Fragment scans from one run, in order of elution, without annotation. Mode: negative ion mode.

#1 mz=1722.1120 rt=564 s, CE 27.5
121.194=55; 131.693=61; 191.393=69; 294.360=82; 361.496=77; 495.869=98; 921.927=100; 991.487=97

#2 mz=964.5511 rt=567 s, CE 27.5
91.974=53; 91.980=18; 112.987=100; 215.886=13; 484.983=12; 735.292=13; 839.107=15; 897.136=13

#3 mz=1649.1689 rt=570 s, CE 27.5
148.005=57; 199.603=61; 218.394=84; 242.709=91; 281.177=79; 287.399=85; 587.141=90; 721.040=100

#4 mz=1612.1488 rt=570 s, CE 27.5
112.616=10; 133.106=12; 138.682=12; 143.818=13; 198.379=15; 198.721=14; 244.291=15; 279.233=100; 281.249=24; 305.249=75; 375.474=22; 479.396=20; 736.357=21; 899.443=25; 1524.895=25

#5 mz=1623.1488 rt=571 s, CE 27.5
112.987=100; 121.418=49; 158.101=54; 170.447=76; 241.054=72; 369.613=77; 504.447=82; 568.977=80; 945.866=99; 980.240=95

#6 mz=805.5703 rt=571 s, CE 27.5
84.982=17; 91.976=70; 191.790=16; 255.233=37; 256.236=43; 279.233=75; 280.236=100; 281.240=49; 288.293=28; 403.359=18

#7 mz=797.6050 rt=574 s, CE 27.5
168.044=3; 241.218=32; 287.286=2; 288.293=100; 466.292=4; 737.581=5

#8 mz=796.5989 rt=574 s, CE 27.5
91.974=3; 168.044=3; 241.218=37; 287.286=100; 466.295=4; 736.574=5

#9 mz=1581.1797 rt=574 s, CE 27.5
110.796=3; 123.669=3; 132.320=4; 143.101=4; 143.281=4; 165.896=3; 168.044=4; 197.554=4; 203.848=4; 214.761=5; 218.200=5; 241.197=5; 241.217=30; 253.266=5; 255.234=31; 274.298=5; 279.233=20; 281.249=7; 288.293=100; 303.559=5; 305.249=75; 466.292=8; 480.309=9; 737.583=38; 768.552=32; 1010.493=7

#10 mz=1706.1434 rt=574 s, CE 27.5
135.097=6; 152.997=8; 161.056=6; 211.768=8; 218.419=8; 223.000=7; 241.014=23; 253.625=11; 264.553=7; 283.265=24; 303.235=23; 419.259=13; 581.309=11; 757.513=9; 885.549=100; 886.553=59; 1398.977=12

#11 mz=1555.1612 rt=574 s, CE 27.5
124.387=12; 125.244=12; 153.486=17; 271.307=19; 279.233=82; 288.293=100; 317.219=22; 355.935=22; 936.269=33; 1000.662=27

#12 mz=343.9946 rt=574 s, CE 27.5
60.021=31; 61.982=32; 64.013=32; 71.012=33; 91.975=63; 92.083=39; 160.967=39; 166.094=42; 244.237=43; 252.897=42; 287.049=44; 300.005=100; 302.844=45; 343.995=62

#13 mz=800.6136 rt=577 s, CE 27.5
84.025=6; 91.975=63; 204.942=6; 206.893=6; 241.218=43; 242.221=40; 243.225=12; 278.227=7; 288.293=68; 289.296=100; 290.299=44; 291.303=18; 330.110=7; 353.679=6; 740.591=15; 780.985=7

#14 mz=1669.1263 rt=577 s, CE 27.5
152.997=6; 223.002=7; 241.012=21; 283.264=26; 297.038=3; 303.233=24; 419.258=13; 581.311=16; 599.321=4; 601.279=3; 885.550=100

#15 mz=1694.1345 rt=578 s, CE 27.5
118.465=3; 121.023=4; 126.256=4; 129.420=4; 152.996=10; 217.009=5; 225.260=5; 241.012=30; 283.265=37; 284.268=9; 285.393=6; 303.232=28; 304.236=7; 419.260=11; 420.261=8; 572.867=8; 581.306=18; 630.266=7; 725.278=7; 885.552=100; 886.559=44; 887.555=19; 1239.273=9; 1239.598=8

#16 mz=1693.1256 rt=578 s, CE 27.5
133.036=3; 137.735=4; 152.997=6; 193.873=4; 223.003=4; 241.013=17; 253.195=5; 283.265=27; 303.232=25; 323.894=5; 348.655=5; 392.171=5; 419.258=15; 461.638=5; 516.183=5; 581.308=16; 599.323=7; 626.468=7; 885.550=100; 938.823=7; 1220.746=7; 1328.153=7; 1550.709=7

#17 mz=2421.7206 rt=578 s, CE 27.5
166.742=3; 170.448=4; 192.232=5; 197.578=4; 241.013=19; 271.406=6; 283.265=20; 290.033=6; 303.233=20; 408.711=7; 419.259=9; 460.305=6; 546.616=6; 581.310=15; 633.381=6; 655.995=7; 678.772=6; 885.551=100; 886.552=27; 1171.269=7

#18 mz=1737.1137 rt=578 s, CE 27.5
184.869=5; 241.012=22; 283.265=31; 303.234=25; 368.290=7; 419.258=14; 420.255=7; 541.925=9; 581.310=12; 885.552=100; 886.553=75

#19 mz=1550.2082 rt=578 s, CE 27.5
186.970=7; 241.218=36; 288.293=100; 291.818=9; 320.253=10; 594.580=12; 618.020=10; 639.361=12; 737.584=46; 794.868=13; 1209.305=15

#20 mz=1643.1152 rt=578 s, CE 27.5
117.876=6; 121.521=6; 132.243=7; 152.996=10; 160.028=7; 223.000=10; 225.225=9; 241.012=28; 283.264=24; 303.232=30; 419.258=18; 566.654=11; 638.084=11; 660.602=13; 885.555=100; 1122.075=15; 1403.907=14

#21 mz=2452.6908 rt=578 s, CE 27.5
213.593=8; 241.013=21; 283.264=25; 286.303=8; 303.234=15; 374.268=8; 411.537=11; 467.361=10; 885.552=100; 886.555=25; 2076.404=15

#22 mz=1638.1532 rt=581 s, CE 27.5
152.996=5; 223.002=4; 241.012=23; 255.232=4; 267.261=3; 279.097=3; 283.264=26; 297.038=4; 303.233=22; 305.249=12; 392.329=3; 419.260=14; 581.309=16; 768.554=3; 885.549=100; 1295.768=4; 1452.945=4; 1458.767=3; 1540.859=4

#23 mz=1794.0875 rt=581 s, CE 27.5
152.997=9; 180.224=3; 223.002=7; 241.012=27; 283.264=24; 297.039=5; 303.234=32; 304.235=5; 310.550=4; 320.789=4; 419.257=17; 581.310=19; 885.553=100; 886.559=46; 1290.877=7

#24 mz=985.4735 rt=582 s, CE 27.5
91.975=100; 386.974=21; 464.131=21; 786.278=24; 900.686=25; 958.622=21

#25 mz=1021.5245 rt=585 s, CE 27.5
91.974=31; 241.012=34; 283.265=31; 303.234=49; 353.743=8; 419.256=17; 552.408=9; 581.311=19; 885.552=100

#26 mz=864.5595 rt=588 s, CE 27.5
91.975=63; 152.996=15; 241.012=37; 243.016=20; 279.234=38; 280.236=42; 283.263=40; 284.267=39; 518.423=15; 583.318=22; 645.213=16; 864.563=100

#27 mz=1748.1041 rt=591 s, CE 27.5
125.554=23; 129.524=23; 218.490=30; 241.013=72; 283.265=65; 303.232=38; 337.318=47; 359.922=52; 420.751=39; 673.480=49; 779.615=59; 861.550=85; 862.544=42; 885.550=100; 1020.214=57; 1066.344=51

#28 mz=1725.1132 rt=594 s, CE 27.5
122.459=7; 147.874=8; 162.574=8; 167.377=8; 185.056=12; 186.237=11; 279.234=26; 283.267=30; 284.270=11; 284.497=14; 380.314=15; 449.964=12; 760.788=16; 861.546=100; 862.555=36

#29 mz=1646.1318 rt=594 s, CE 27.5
132.643=17; 134.990=16; 138.905=18; 148.947=19; 241.012=42; 283.264=60; 402.677=27; 518.119=30; 695.425=34; 861.544=91; 862.558=100; 1135.254=35; 1577.284=37

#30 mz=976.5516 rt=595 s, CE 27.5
80.023=12; 91.977=48; 95.929=10; 112.987=100; 128.966=11; 473.931=12

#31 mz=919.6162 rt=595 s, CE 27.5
91.974=59; 91.979=28; 104.990=12; 112.987=100; 279.235=18; 282.105=16; 283.265=21; 300.349=16; 696.692=17; 700.040=16; 738.401=19; 861.553=31

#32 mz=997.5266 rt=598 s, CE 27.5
91.974=32; 102.029=8; 106.885=8; 106.994=8; 133.102=9; 191.961=10; 241.012=31; 279.234=41; 283.264=34; 339.396=9; 413.801=11; 419.255=23; 581.307=20; 629.332=10; 662.002=10; 861.549=100

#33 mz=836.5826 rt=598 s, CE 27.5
62.934=10; 91.973=40; 91.979=28; 297.315=13; 303.233=100; 613.184=13

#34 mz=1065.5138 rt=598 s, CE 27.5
81.975=12; 91.977=65; 125.919=13; 163.929=13; 241.013=25; 279.234=27; 283.265=25; 331.300=15; 419.255=17; 734.687=18; 734.861=13; 861.554=100

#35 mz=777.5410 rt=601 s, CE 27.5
55.072=4; 84.033=5; 91.975=24; 132.943=4; 166.917=6; 241.217=37; 288.292=100; 365.225=6; 709.560=6

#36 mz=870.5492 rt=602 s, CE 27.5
86.020=22; 91.974=100; 112.987=91; 245.856=30; 612.129=28; 725.194=29

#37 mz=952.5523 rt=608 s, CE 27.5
91.973=8; 91.979=7; 112.987=100; 185.780=4; 221.124=4; 342.344=4

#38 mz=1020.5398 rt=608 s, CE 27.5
91.975=34; 112.987=100; 180.975=10; 368.929=7; 545.097=9; 591.941=9; 639.168=7

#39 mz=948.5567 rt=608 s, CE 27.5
91.977=30; 96.879=7; 112.987=100; 129.163=8; 245.249=9; 258.144=8; 274.847=9; 296.003=7; 498.563=10; 682.442=9

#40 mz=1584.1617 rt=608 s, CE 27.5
120.264=16; 159.552=19; 183.855=19; 210.878=17; 223.784=22; 269.248=32; 279.233=100; 303.234=86; 381.064=24; 466.332=34; 513.760=31; 526.109=26; 752.558=29; 756.565=42; 795.366=31; 1309.983=37

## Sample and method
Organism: Mus musculus
Mass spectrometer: Thermo Q Exactive Orbitrap
Run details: treatment: vehicle; material: blood plasma; medium: control diet; sample source: Plasma
Project: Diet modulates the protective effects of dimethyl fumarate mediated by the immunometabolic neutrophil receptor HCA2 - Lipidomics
